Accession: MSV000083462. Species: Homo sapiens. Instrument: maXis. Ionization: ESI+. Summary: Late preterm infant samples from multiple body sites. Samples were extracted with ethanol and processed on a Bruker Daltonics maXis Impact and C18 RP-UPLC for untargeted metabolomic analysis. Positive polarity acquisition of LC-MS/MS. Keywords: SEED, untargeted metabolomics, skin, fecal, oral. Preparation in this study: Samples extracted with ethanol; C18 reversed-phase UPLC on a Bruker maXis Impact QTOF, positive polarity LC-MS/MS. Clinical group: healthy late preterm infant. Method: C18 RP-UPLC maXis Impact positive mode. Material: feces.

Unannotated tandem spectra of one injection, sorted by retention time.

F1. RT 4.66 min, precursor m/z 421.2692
105.0720 : 8; 121.0675 : 12; 125.0988 : 18; 133.1032 : 9; 135.0840 : 13; 137.0630 : 100; 138.0663 : 9; 145.1044 : 8; 147.1191 : 8; 159.1199 : 8;
163.0791 : 9; 189.1154 : 12; 213.1189 : 15; 227.1342 : 16; 231.1280 : 10; 245.1459 : 11; 261.1917 : 21; 331.2124 : 9; 349.2250 : 10; 367.2348 : 18;
385.2470 : 16; 419.2513 : 23

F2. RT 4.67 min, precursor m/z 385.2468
97.1040 : 16; 107.0883 : 12; 119.0890 : 11; 121.0667 : 8; 121.1038 : 13; 125.1002 : 8; 131.0867 : 9; 133.1043 : 17; 135.0810 : 10; 137.0632 : 100;
143.0905 : 10; 145.1032 : 17; 147.1191 : 9; 151.0790 : 15; 153.0952 : 12; 157.1049 : 8; 163.0794 : 11; 189.1187 : 10; 197.1364 : 9; 261.1909 : 14;
349.2226 : 13; 367.2326 : 9

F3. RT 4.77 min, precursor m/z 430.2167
89.0621 : 3; 105.0358 : 13; 109.1036 : 2; 113.0632 : 3; 115.0413 : 4; 117.0732 : 2; 131.0874 : 3; 133.1025 : 4; 149.0628 : 100; 150.0669 : 12;
159.0682 : 3; 175.1164 : 11; 193.0900 : 5; 235.1385 : 14; 236.1407 : 2; 247.1213 : 4; 427.2813 : 5

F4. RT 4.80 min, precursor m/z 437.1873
125.0984 : 4; 131.0892 : 4; 133.1040 : 6; 142.0818 : 3; 147.1189 : 3; 157.1043 : 3; 175.1153 : 19; 176.1192 : 3; 189.1149 : 4; 227.1332 : 3;
228.1357 : 5; 235.1370 : 25; 236.1397 : 5; 245.1429 : 4; 246.1483 : 5; 317.1431 : 9; 377.1644 : 21; 378.1684 : 4; 435.1723 : 100; 435.2451 : 13;
435.2797 : 12; 437.1828 : 11

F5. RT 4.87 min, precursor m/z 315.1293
105.0358 : 37; 106.0392 : 2; 149.0629 : 100; 150.0660 : 8; 151.0686 : 2; 209.0645 : 12; 253.0904 : 3

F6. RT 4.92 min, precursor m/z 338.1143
95.0876 : 21; 105.0352 : 24; 123.0812 : 23; 131.0887 : 17; 135.0820 : 19; 147.1161 : 16; 149.0983 : 20; 163.0789 : 23; 171.1206 : 16; 336.1843 : 24;
336.2678 : 22; 338.1144 : 100

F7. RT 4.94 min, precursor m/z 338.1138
93.0662 : 17; 105.0337 : 24; 107.0880 : 19; 121.0694 : 18; 121.1026 : 29; 134.1002 : 18; 149.0603 : 22; 153.0930 : 21; 159.0823 : 18; 179.0072 : 20;
215.0219 : 18; 247.0917 : 25; 318.2438 : 17; 336.1886 : 19; 338.1129 : 100

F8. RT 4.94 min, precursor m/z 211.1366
77.0411 : 5; 81.0352 : 4; 93.0721 : 4; 95.0488 : 11; 105.0357 : 100; 105.0713 : 5; 106.0389 : 6; 149.0627 : 58; 150.0669 : 4

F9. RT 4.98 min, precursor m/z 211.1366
91.0575 : 4; 95.0497 : 11; 105.0357 : 100; 106.0389 : 7; 109.1060 : 3; 119.0880 : 3; 146.9998 : 3; 149.0617 : 43; 150.0659 : 4

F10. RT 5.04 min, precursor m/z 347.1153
93.0722 : 8; 97.1031 : 5; 105.0342 : 8; 105.0716 : 8; 109.1019 : 8; 119.0853 : 5; 121.1028 : 6; 123.0806 : 12; 125.0992 : 7; 135.1208 : 5;
139.1119 : 5; 147.1216 : 5; 149.1359 : 5; 155.1111 : 8; 163.0789 : 5; 167.1094 : 8; 173.1237 : 6; 189.1138 : 7; 213.1164 : 5; 332.2643 : 6;
345.1778 : 5; 347.1152 : 100

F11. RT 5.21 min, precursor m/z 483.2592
85.0294 : 2; 103.0400 : 3; 121.0634 : 4; 123.0812 : 2; 135.0833 : 2; 145.1025 : 2; 149.0959 : 2; 151.1137 : 2; 162.1141 : 100; 163.1165 : 11;
322.1488 : 3; 340.1625 : 3; 424.1827 : 13; 480.2770 : 4; 481.2465 : 8; 481.2799 : 6; 483.2633 : 3

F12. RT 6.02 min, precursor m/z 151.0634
77.0388 : 28; 78.0422 : 3; 95.0487 : 34; 96.0518 : 4; 105.0345 : 100; 106.0373 : 17; 149.0585 : 18

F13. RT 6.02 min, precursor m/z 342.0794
77.0387 : 3; 95.0490 : 7; 95.0848 : 4; 105.0327 : 100; 106.0367 : 8; 133.1017 : 3; 149.0584 : 63; 150.0616 : 6; 150.9822 : 19; 163.0740 : 13;
168.9933 : 9; 176.9969 : 4; 194.9712 : 5; 195.0083 : 11; 212.9820 : 19; 220.9890 : 4; 230.9938 : 6; 238.9979 : 18; 240.0009 : 2; 257.0097 : 3;
265.0078 : 5; 283.0247 : 22

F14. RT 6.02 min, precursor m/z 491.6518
105.0327 : 37; 106.0363 : 3; 149.0583 : 60; 150.0615 : 6; 178.9997 : 4; 197.0101 : 7; 215.0206 : 10; 267.0511 : 6; 273.0758 : 2; 285.0617 : 8;
334.0937 : 100; 335.0968 : 13; 336.0916 : 2; 345.0618 : 3; 371.0774 : 12; 372.0797 : 2; 389.0875 : 9; 390.0894 : 2; 475.1023 : 28; 476.1068 : 8

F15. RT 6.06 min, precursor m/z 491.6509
105.0326 : 36; 106.0360 : 3; 149.0582 : 61; 150.0613 : 6; 178.9996 : 4; 197.0097 : 6; 215.0206 : 10; 267.0515 : 6; 273.0751 : 3; 285.0615 : 8;
334.0936 : 100; 335.0963 : 11; 336.0913 : 2; 345.0617 : 3; 371.0760 : 12; 372.0800 : 2; 389.0869 : 9; 475.1020 : 28; 476.1054 : 8

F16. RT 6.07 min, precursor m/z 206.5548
77.0382 : 19; 95.0488 : 29; 105.0327 : 100; 106.0305 : 9; 117.0031 : 8; 148.9857 : 6; 150.9817 : 14; 160.9889 : 22; 178.9977 : 48; 180.0050 : 7;
197.0092 : 78; 198.0115 : 9

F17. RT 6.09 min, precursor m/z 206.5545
56.9677 : 4; 77.0380 : 9; 95.0478 : 17; 105.0330 : 100; 106.0383 : 4; 117.0005 : 9; 150.9831 : 4; 160.9903 : 15; 168.9933 : 4; 178.9993 : 35;
184.0023 : 4; 197.0104 : 52; 198.0124 : 5

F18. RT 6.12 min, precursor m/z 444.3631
85.0275 : 67; 86.0320 : 3; 95.0846 : 3; 107.0855 : 2; 109.0997 : 2; 121.1004 : 2; 135.1149 : 3; 144.1000 : 11; 145.0994 : 2; 149.0572 : 2;
149.1308 : 2; 157.0474 : 2; 195.1731 : 2; 241.1398 : 2; 247.2398 : 3; 255.1545 : 3; 265.2498 : 5; 283.1877 : 3; 297.2051 : 3; 367.2793 : 16;
368.2837 : 3; 444.3637 : 100

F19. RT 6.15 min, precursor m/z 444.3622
85.0276 : 72; 86.0324 : 4; 95.0852 : 4; 107.0826 : 3; 109.1000 : 5; 111.1160 : 2; 121.1001 : 2; 135.1159 : 3; 139.1100 : 2; 144.1000 : 14;
149.0593 : 3; 149.1285 : 3; 247.2397 : 4; 255.1559 : 3; 265.2516 : 4; 269.1694 : 3; 283.1895 : 3; 297.1992 : 3; 367.2795 : 16; 368.2869 : 4;
441.3314 : 2; 444.3631 : 100

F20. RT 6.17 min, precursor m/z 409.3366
81.0674 : 7; 84.0801 : 77; 85.0847 : 7; 91.0535 : 5; 93.0678 : 4; 95.0843 : 9; 105.0318 : 7; 109.0973 : 6; 121.0998 : 4; 129.1002 : 58;
130.0840 : 100; 131.0869 : 12; 133.0988 : 6; 147.1107 : 69; 149.0575 : 9; 163.0696 : 4; 215.0142 : 3; 243.1553 : 4; 245.2207 : 3; 249.1432 : 4;
407.2375 : 5; 409.3378 : 62

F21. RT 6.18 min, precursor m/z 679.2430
233.0773 : 5; 337.0994 : 58; 338.1022 : 10; 339.1088 : 2; 353.0969 : 5; 361.1929 : 4; 363.1644 : 2; 363.2029 : 5; 365.1300 : 100; 365.1874 : 3;
365.2272 : 7; 366.1359 : 21; 367.1356 : 3; 387.0740 : 4; 405.0780 : 4; 676.4401 : 2; 677.4363 : 4

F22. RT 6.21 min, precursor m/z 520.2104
99.0428 : 2; 105.0318 : 14; 106.0378 : 2; 149.0577 : 100; 149.0928 : 2; 150.0603 : 14; 151.0621 : 2; 163.0721 : 4; 184.0698 : 13; 193.0834 : 7;
333.0905 : 2; 337.1263 : 4; 517.2720 : 3; 517.3058 : 5; 517.3503 : 4; 518.3033 : 3

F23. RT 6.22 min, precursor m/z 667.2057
233.0735 : 6; 247.0799 : 2; 261.0988 : 4; 337.0996 : 100; 337.2305 : 4; 338.1027 : 20; 339.1056 : 3; 339.2463 : 6; 351.2108 : 2; 353.0928 : 6;
355.2097 : 7; 371.2053 : 7; 373.2209 : 32; 374.2248 : 5; 391.2305 : 12

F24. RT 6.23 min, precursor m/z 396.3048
81.0687 : 4; 83.0852 : 3; 85.0276 : 100; 86.0300 : 3; 95.0833 : 8; 105.0691 : 4; 107.0839 : 4; 109.1005 : 5; 123.1162 : 4; 133.0987 : 6;
135.1147 : 8; 137.0926 : 3; 144.1001 : 25; 147.1163 : 5; 149.0581 : 5; 149.1301 : 3; 151.1462 : 4; 161.1300 : 4; 277.1019 : 6; 337.2398 : 3;
373.2142 : 4; 396.3048 : 97

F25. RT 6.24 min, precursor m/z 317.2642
105.0321 : 40; 106.0354 : 3; 149.0573 : 100; 150.0605 : 11

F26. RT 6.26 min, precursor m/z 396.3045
67.0540 : 3; 79.0545 : 3; 81.0697 : 6; 85.0277 : 100; 86.0303 : 3; 91.0536 : 3; 95.0850 : 6; 107.0844 : 3; 109.0997 : 7; 119.0844 : 5;
133.0988 : 7; 135.1141 : 3; 144.1001 : 17; 147.1151 : 4; 149.0554 : 3; 149.1310 : 3; 161.1332 : 3; 215.0214 : 3; 217.1908 : 5; 373.2213 : 3;
379.3086 : 3; 396.3060 : 74

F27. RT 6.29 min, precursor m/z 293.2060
81.0701 : 10; 93.0679 : 8; 95.0475 : 32; 95.0838 : 7; 105.0688 : 6; 107.0458 : 6; 107.0847 : 6; 109.0645 : 9; 109.0994 : 7; 119.0827 : 8;
149.0942 : 10; 151.1094 : 100; 152.1125 : 10; 159.1152 : 7; 163.1086 : 8; 165.1249 : 7; 177.1184 : 6; 178.9986 : 7; 197.0098 : 8; 215.0182 : 6;
291.1874 : 6; 293.2054 : 52

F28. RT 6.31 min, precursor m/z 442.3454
85.0277 : 18; 97.0984 : 4; 107.0850 : 7; 109.0998 : 7; 119.0837 : 5; 123.1144 : 11; 133.0994 : 8; 141.1242 : 25; 142.1292 : 7; 144.0996 : 5;
149.0606 : 6; 151.1095 : 4; 152.9905 : 12; 162.9746 : 6; 180.9854 : 18; 235.2392 : 6; 245.2238 : 4; 247.0802 : 6; 253.2509 : 10; 263.2318 : 7;
299.2527 : 15; 442.3449 : 100

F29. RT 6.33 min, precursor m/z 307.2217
81.0696 : 7; 83.0864 : 5; 93.0705 : 4; 97.0988 : 7; 99.0796 : 4; 105.0319 : 6; 107.0471 : 5; 107.0820 : 5; 119.0831 : 5; 125.0919 : 4;
131.0807 : 6; 138.1234 : 5; 145.1015 : 4; 159.1137 : 5; 164.1036 : 93; 165.1078 : 9; 178.1187 : 9; 192.1352 : 100; 193.1383 : 13; 262.2112 : 9;
288.1927 : 9; 290.2046 : 14

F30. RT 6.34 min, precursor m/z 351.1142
105.0335 : 8; 107.0831 : 5; 119.0812 : 5; 121.1015 : 6; 131.0846 : 5; 149.0582 : 12; 215.0185 : 10; 351.1147 : 100
